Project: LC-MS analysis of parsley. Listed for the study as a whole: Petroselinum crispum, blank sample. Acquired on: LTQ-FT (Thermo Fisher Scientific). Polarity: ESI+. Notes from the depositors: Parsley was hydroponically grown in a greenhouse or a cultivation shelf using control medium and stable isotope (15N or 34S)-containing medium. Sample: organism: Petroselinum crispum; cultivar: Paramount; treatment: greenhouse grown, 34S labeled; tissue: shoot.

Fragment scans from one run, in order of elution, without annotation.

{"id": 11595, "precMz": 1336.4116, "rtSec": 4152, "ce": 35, "data": [
  {"m_z": 1128.129, "int": 1000},
  {"m_z": 1309.861, "int": 972},
  {"m_z": 1148.938, "int": 661},
  {"m_z": 1221.913, "int": 624},
  {"m_z": 1216.654, "int": 617},
  {"m_z": 1011.431, "int": 604},
  {"m_z": 1036.466, "int": 517},
  {"m_z": 1171.180, "int": 463},
  {"m_z": 1053.797, "int": 445},
  {"m_z": 567.392, "int": 375}
]}

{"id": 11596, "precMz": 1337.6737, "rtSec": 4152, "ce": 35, "data": [
  {"m_z": 1038.207, "int": 1000},
  {"m_z": 1268.223, "int": 955},
  {"m_z": 1216.257, "int": 815},
  {"m_z": 1037.392, "int": 787},
  {"m_z": 773.120, "int": 558},
  {"m_z": 1039.272, "int": 551},
  {"m_z": 771.016, "int": 539},
  {"m_z": 1168.347, "int": 392},
  {"m_z": 1036.343, "int": 386},
  {"m_z": 1266.099, "int": 309}
]}

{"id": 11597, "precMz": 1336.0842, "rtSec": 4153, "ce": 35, "data": [
  {"m_z": 882.511, "int": 1000},
  {"m_z": 1310.968, "int": 593},
  {"m_z": 1173.450, "int": 524},
  {"m_z": 1079.973, "int": 518},
  {"m_z": 1145.010, "int": 500},
  {"m_z": 1305.131, "int": 304},
  {"m_z": 1141.796, "int": 293},
  {"m_z": 1073.371, "int": 241},
  {"m_z": 1044.354, "int": 240},
  {"m_z": 761.540, "int": 218}
]}

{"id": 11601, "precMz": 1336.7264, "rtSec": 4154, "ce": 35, "data": [
  {"m_z": 1035.998, "int": 1000},
  {"m_z": 1166.864, "int": 928},
  {"m_z": 1187.457, "int": 786},
  {"m_z": 1168.008, "int": 722},
  {"m_z": 1037.178, "int": 518},
  {"m_z": 1080.629, "int": 469},
  {"m_z": 1266.519, "int": 452},
  {"m_z": 1127.606, "int": 438},
  {"m_z": 1268.395, "int": 391},
  {"m_z": 774.120, "int": 358}
]}

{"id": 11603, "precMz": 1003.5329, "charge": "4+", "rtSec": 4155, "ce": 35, "data": [
  {"m_z": 1082.128, "int": 1000},
  {"m_z": 1216.201, "int": 761},
  {"m_z": 1079.739, "int": 706},
  {"m_z": 1081.166, "int": 667},
  {"m_z": 1166.525, "int": 573},
  {"m_z": 1371.362, "int": 556},
  {"m_z": 626.026, "int": 516},
  {"m_z": 985.254, "int": 508},
  {"m_z": 1128.435, "int": 429},
  {"m_z": 1131.971, "int": 359}
]}

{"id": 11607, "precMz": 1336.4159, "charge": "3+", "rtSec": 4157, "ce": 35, "data": [
  {"m_z": 1618.264, "int": 1000},
  {"m_z": 1476.261, "int": 861},
  {"m_z": 1475.612, "int": 788},
  {"m_z": 1370.579, "int": 643},
  {"m_z": 1476.933, "int": 457},
  {"m_z": 1617.293, "int": 426},
  {"m_z": 1419.964, "int": 401},
  {"m_z": 1419.084, "int": 358},
  {"m_z": 1369.585, "int": 247},
  {"m_z": 1036.716, "int": 242}
]}

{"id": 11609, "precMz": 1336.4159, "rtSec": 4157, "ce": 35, "data": [
  {"m_z": 1266.293, "int": 1000},
  {"m_z": 1036.409, "int": 689},
  {"m_z": 1215.412, "int": 676},
  {"m_z": 1173.470, "int": 675},
  {"m_z": 623.937, "int": 607},
  {"m_z": 861.575, "int": 456},
  {"m_z": 919.150, "int": 419},
  {"m_z": 1121.110, "int": 408},
  {"m_z": 624.953, "int": 390},
  {"m_z": 1127.947, "int": 382}
]}

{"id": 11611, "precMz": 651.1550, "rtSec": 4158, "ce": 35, "data": [
  {"m_z": 271.131, "int": 1000},
  {"m_z": 519.041, "int": 608},
  {"m_z": 433.164, "int": 57},
  {"m_z": 475.059, "int": 43},
  {"m_z": 565.100, "int": 41},
  {"m_z": 403.220, "int": 28},
  {"m_z": 633.099, "int": 22}
]}

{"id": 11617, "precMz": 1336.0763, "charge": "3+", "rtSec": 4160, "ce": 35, "data": [
  {"m_z": 1476.651, "int": 1000},
  {"m_z": 1618.291, "int": 672},
  {"m_z": 1370.425, "int": 600},
  {"m_z": 1475.680, "int": 338},
  {"m_z": 1419.905, "int": 244},
  {"m_z": 1477.568, "int": 190},
  {"m_z": 1617.267, "int": 188},
  {"m_z": 1420.707, "int": 185},
  {"m_z": 1036.166, "int": 167},
  {"m_z": 1619.020, "int": 166}
]}

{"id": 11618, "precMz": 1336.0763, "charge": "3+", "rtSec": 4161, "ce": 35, "data": [
  {"m_z": 1476.483, "int": 1000},
  {"m_z": 1477.483, "int": 603},
  {"m_z": 1370.543, "int": 575},
  {"m_z": 1618.130, "int": 556},
  {"m_z": 1619.153, "int": 488},
  {"m_z": 1371.664, "int": 462},
  {"m_z": 1420.489, "int": 426},
  {"m_z": 1419.556, "int": 381},
  {"m_z": 1036.737, "int": 177},
  {"m_z": 1421.382, "int": 172}
]}

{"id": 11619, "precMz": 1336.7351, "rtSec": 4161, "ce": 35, "data": [
  {"m_z": 1265.494, "int": 1000},
  {"m_z": 1266.380, "int": 860},
  {"m_z": 1036.073, "int": 828},
  {"m_z": 1038.302, "int": 775},
  {"m_z": 1079.136, "int": 720},
  {"m_z": 772.107, "int": 675},
  {"m_z": 772.931, "int": 671},
  {"m_z": 771.123, "int": 654},
  {"m_z": 1168.469, "int": 594},
  {"m_z": 1072.761, "int": 567}
]}

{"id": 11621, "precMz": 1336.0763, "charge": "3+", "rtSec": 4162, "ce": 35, "data": [
  {"m_z": 1477.411, "int": 1000},
  {"m_z": 1370.865, "int": 633},
  {"m_z": 1618.837, "int": 541},
  {"m_z": 1476.609, "int": 531},
  {"m_z": 1618.120, "int": 428},
  {"m_z": 1619.699, "int": 355},
  {"m_z": 1420.203, "int": 309},
  {"m_z": 1420.966, "int": 291},
  {"m_z": 1371.565, "int": 283},
  {"m_z": 1038.244, "int": 218}
]}

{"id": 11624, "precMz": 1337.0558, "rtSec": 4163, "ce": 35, "data": [
  {"m_z": 771.200, "int": 1000},
  {"m_z": 1038.371, "int": 793},
  {"m_z": 772.389, "int": 726},
  {"m_z": 1215.079, "int": 725},
  {"m_z": 1266.310, "int": 672},
  {"m_z": 1036.108, "int": 665},
  {"m_z": 1267.370, "int": 583},
  {"m_z": 1269.280, "int": 494},
  {"m_z": 773.257, "int": 485},
  {"m_z": 1216.273, "int": 470}
]}

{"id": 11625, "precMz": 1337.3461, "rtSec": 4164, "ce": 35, "data": [
  {"m_z": 1166.989, "int": 1000},
  {"m_z": 1267.390, "int": 874},
  {"m_z": 773.234, "int": 870},
  {"m_z": 1266.326, "int": 843},
  {"m_z": 1169.431, "int": 812},
  {"m_z": 1036.214, "int": 739},
  {"m_z": 1268.448, "int": 686},
  {"m_z": 1168.519, "int": 659},
  {"m_z": 1037.131, "int": 656},
  {"m_z": 626.165, "int": 494}
]}

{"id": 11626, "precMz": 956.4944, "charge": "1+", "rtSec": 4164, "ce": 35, "data": [
  {"m_z": 794.317, "int": 1000},
  {"m_z": 705.381, "int": 118},
  {"m_z": 776.427, "int": 80},
  {"m_z": 671.541, "int": 59},
  {"m_z": 920.588, "int": 58},
  {"m_z": 902.427, "int": 52},
  {"m_z": 818.539, "int": 28},
  {"m_z": 884.474, "int": 26}
]}

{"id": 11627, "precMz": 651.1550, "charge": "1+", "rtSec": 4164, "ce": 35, "data": [
  {"m_z": 271.184, "int": 1000},
  {"m_z": 519.131, "int": 680},
  {"m_z": 433.092, "int": 67},
  {"m_z": 565.174, "int": 48},
  {"m_z": 475.214, "int": 40},
  {"m_z": 403.305, "int": 24}
]}

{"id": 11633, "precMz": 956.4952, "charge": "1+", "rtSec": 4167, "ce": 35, "data": [
  {"m_z": 794.327, "int": 1000},
  {"m_z": 705.331, "int": 103},
  {"m_z": 776.418, "int": 77},
  {"m_z": 671.429, "int": 53},
  {"m_z": 920.404, "int": 50},
  {"m_z": 902.369, "int": 46},
  {"m_z": 818.401, "int": 32}
]}

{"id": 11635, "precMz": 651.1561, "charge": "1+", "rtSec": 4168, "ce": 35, "data": [
  {"m_z": 271.046, "int": 1000},
  {"m_z": 519.189, "int": 622},
  {"m_z": 433.131, "int": 52},
  {"m_z": 565.140, "int": 43},
  {"m_z": 475.146, "int": 22},
  {"m_z": 501.234, "int": 20}
]}

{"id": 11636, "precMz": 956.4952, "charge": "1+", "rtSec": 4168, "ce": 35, "data": [
  {"m_z": 795.361, "int": 1000},
  {"m_z": 794.318, "int": 204},
  {"m_z": 706.351, "int": 106},
  {"m_z": 777.508, "int": 96},
  {"m_z": 921.464, "int": 75},
  {"m_z": 672.516, "int": 65},
  {"m_z": 903.345, "int": 50},
  {"m_z": 705.383, "int": 43},
  {"m_z": 819.507, "int": 33},
  {"m_z": 837.455, "int": 22}
]}

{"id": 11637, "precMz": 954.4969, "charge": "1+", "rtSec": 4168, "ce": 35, "data": [
  {"m_z": 792.361, "int": 1000},
  {"m_z": 703.415, "int": 119},
  {"m_z": 774.402, "int": 91},
  {"m_z": 671.519, "int": 83},
  {"m_z": 918.395, "int": 60},
  {"m_z": 900.317, "int": 48},
  {"m_z": 816.419, "int": 25}
]}

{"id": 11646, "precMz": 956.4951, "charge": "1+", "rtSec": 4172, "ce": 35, "data": [
  {"m_z": 794.452, "int": 1000},
  {"m_z": 705.456, "int": 131},
  {"m_z": 793.740, "int": 109},
  {"m_z": 776.358, "int": 97},
  {"m_z": 671.467, "int": 76},
  {"m_z": 920.469, "int": 58},
  {"m_z": 902.458, "int": 42},
  {"m_z": 818.602, "int": 38},
  {"m_z": 836.334, "int": 24},
  {"m_z": 884.467, "int": 20}
]}

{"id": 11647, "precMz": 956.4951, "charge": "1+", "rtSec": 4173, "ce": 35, "data": [
  {"m_z": 795.398, "int": 1000},
  {"m_z": 794.395, "int": 203},
  {"m_z": 706.560, "int": 106},
  {"m_z": 777.291, "int": 92},
  {"m_z": 921.475, "int": 80},
  {"m_z": 903.558, "int": 52},
  {"m_z": 705.728, "int": 51},
  {"m_z": 819.433, "int": 50},
  {"m_z": 672.569, "int": 46},
  {"m_z": 671.681, "int": 32}
]}

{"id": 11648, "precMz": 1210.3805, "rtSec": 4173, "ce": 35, "data": [
  {"m_z": 1162.952, "int": 1000},
  {"m_z": 1094.049, "int": 800},
  {"m_z": 812.573, "int": 798},
  {"m_z": 1163.877, "int": 782},
  {"m_z": 511.888, "int": 699},
  {"m_z": 1029.833, "int": 693},
  {"m_z": 410.488, "int": 689},
  {"m_z": 1048.054, "int": 633},
  {"m_z": 1126.623, "int": 622},
  {"m_z": 411.679, "int": 615}
]}

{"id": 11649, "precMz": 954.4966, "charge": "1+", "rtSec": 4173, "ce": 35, "data": [
  {"m_z": 792.322, "int": 1000},
  {"m_z": 703.427, "int": 135},
  {"m_z": 671.459, "int": 65},
  {"m_z": 900.498, "int": 62},
  {"m_z": 774.448, "int": 56},
  {"m_z": 918.485, "int": 37},
  {"m_z": 816.377, "int": 33},
  {"m_z": 757.244, "int": 22}
]}

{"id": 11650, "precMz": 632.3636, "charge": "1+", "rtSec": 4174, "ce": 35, "data": [
  {"m_z": 435.309, "int": 1000},
  {"m_z": 579.320, "int": 807},
  {"m_z": 417.394, "int": 200},
  {"m_z": 614.224, "int": 48},
  {"m_z": 597.034, "int": 40},
  {"m_z": 598.888, "int": 33},
  {"m_z": 561.439, "int": 29}
]}

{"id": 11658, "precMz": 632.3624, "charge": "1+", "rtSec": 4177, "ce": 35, "data": [
  {"m_z": 435.292, "int": 1000},
  {"m_z": 579.376, "int": 848},
  {"m_z": 417.387, "int": 85},
  {"m_z": 614.435, "int": 79},
  {"m_z": 599.352, "int": 44},
  {"m_z": 596.835, "int": 42},
  {"m_z": 600.313, "int": 28}
]}

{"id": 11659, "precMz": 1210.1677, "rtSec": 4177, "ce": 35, "data": [
  {"m_z": 1054.402, "int": 1000},
  {"m_z": 1018.185, "int": 606},
  {"m_z": 867.730, "int": 594},
  {"m_z": 1036.149, "int": 579},
  {"m_z": 931.734, "int": 478},
  {"m_z": 1149.880, "int": 476},
  {"m_z": 1168.819, "int": 355},
  {"m_z": 1154.372, "int": 312},
  {"m_z": 525.382, "int": 268},
  {"m_z": 847.738, "int": 259}
]}

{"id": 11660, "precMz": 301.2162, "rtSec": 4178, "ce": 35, "data": [
  {"m_z": 175.031, "int": 1000},
  {"m_z": 151.099, "int": 202},
  {"m_z": 283.166, "int": 162},
  {"m_z": 286.139, "int": 131},
  {"m_z": 173.082, "int": 75},
  {"m_z": 265.189, "int": 60},
  {"m_z": 132.998, "int": 49},
  {"m_z": 123.036, "int": 42},
  {"m_z": 119.124, "int": 39},
  {"m_z": 269.265, "int": 30}
]}

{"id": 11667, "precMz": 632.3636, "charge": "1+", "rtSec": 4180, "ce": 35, "data": [
  {"m_z": 579.386, "int": 1000},
  {"m_z": 435.286, "int": 994},
  {"m_z": 417.323, "int": 115},
  {"m_z": 597.135, "int": 43}
]}

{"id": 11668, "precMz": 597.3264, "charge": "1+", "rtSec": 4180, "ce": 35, "data": [
  {"m_z": 579.261, "int": 1000},
  {"m_z": 553.227, "int": 214},
  {"m_z": 433.065, "int": 155},
  {"m_z": 297.197, "int": 133},
  {"m_z": 261.089, "int": 117},
  {"m_z": 539.356, "int": 105},
  {"m_z": 541.653, "int": 90},
  {"m_z": 267.048, "int": 86},
  {"m_z": 419.235, "int": 81},
  {"m_z": 347.221, "int": 73}
]}
